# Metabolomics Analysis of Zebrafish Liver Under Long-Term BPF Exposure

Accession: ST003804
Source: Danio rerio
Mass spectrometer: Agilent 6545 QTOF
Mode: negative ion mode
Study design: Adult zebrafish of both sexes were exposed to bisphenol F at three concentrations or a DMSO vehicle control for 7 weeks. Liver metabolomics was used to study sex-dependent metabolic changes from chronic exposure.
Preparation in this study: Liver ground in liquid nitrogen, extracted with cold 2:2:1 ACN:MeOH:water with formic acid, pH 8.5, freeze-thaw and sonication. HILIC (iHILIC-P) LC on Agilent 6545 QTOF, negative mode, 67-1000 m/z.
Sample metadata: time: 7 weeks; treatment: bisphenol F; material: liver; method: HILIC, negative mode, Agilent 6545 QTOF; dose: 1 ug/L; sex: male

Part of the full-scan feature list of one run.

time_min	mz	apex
4.70	78.9	5.4e3
4.70	252.9	3.2e3
4.70	332.9	6.4e2
4.70	330.9	5.6e2
4.70	143.0	5.3e2
4.72	202.1	5.6e2
4.74	115.1	4.5e2
4.75	171.0	1.0e3
4.77	143.1	4.0e2
4.79	153.0	5.7e2
4.80	173.0	4.5e3
4.80	154.9	1.0e3
4.80	215.1	5.0e2
4.80	311.2	4.0e2
4.82	171.0	7.8e2
4.82	146.1	7.0e2
4.82	87.0	3.7e2
4.84	345.0	6.0e2
4.84	81.0	3.4e2
4.87	171.1	2.2e3
4.90	173.1	5.0e2
4.92	210.9	3.2e3
4.92	288.9	5.6e2
4.94	208.9	7.0e3
4.94	99.0	2.2e3
4.94	227.0	1.7e3
4.94	116.1	1.2e3
4.94	286.9	1.0e3
4.94	246.1	7.5e2
4.94	346.9	7.0e2
4.94	229.0	6.4e2
4.94	132.0	5.4e2
4.95	97.0	6.0e3
4.95	123.9	7.4e2
4.95	348.9	5.5e2
4.95	134.9	5.1e2
4.95	197.8	4.5e2
4.95	131.0	4.2e2
4.95	132.9	3.6e2
4.95	134.9	3.4e2
4.97	115.1	5.0e2
4.99	114.1	1.3e3
4.99	125.9	5.7e2
4.99	149.0	3.6e2
5.02	212.0	8.3e2
5.02	282.1	6.4e2
5.05	157.0	6.7e2
5.05	184.1	5.0e2
5.07	135.0	1.6e3
5.09	138.0	2.1e3
5.09	312.0	5.4e2
5.10	339.9	5.8e2
5.10	89.0	3.4e2
5.12	173.0	6.2e3
5.17	194.9	1.6e3
5.17	337.9	1.4e3
5.17	310.9	4.3e2
5.18	310.1	9.6e2
5.18	220.1	4.1e2
5.18	143.1	4.0e2
5.20	174.0	4.2e2
5.20	229.1	3.4e2
5.23	131.0	3.8e2
5.23	88.0	3.5e2
5.23	87.0	3.4e2
5.25	81.0	4.0e2
5.25	311.2	3.5e2
5.27	169.1	4.3e2
5.28	154.9	1.2e3
5.30	173.0	6.4e3
5.33	165.0	1.1e3
5.33	175.0	5.8e2
5.35	180.1	1.3e3
5.35	354.0	8.2e2
5.35	140.1	4.6e2
5.35	157.1	3.7e2
5.38	280.1	1.1e3
5.38	232.9	9.9e2
5.40	252.1	6.3e2
5.40	101.0	4.1e2
5.42	309.0	1.2e3
5.42	293.2	4.1e2
5.42	317.0	3.4e2
5.43	135.0	1.7e4
5.43	239.0	7.0e2
5.43	335.0	5.6e2
5.45	77.0	8.7e2
5.45	168.0	6.1e2
5.45	87.0	3.4e2
5.47	95.0	1.3e4
5.48	174.0	6.8e2
5.48	560.9	3.5e2
5.50	102.1	6.5e2
5.50	342.0	5.6e2
5.52	167.0	6.6e3
5.52	335.1	8.1e2
5.52	165.0	5.9e2
5.55	154.0	9.4e2
5.55	377.0	4.5e2
5.55	173.0	3.5e2
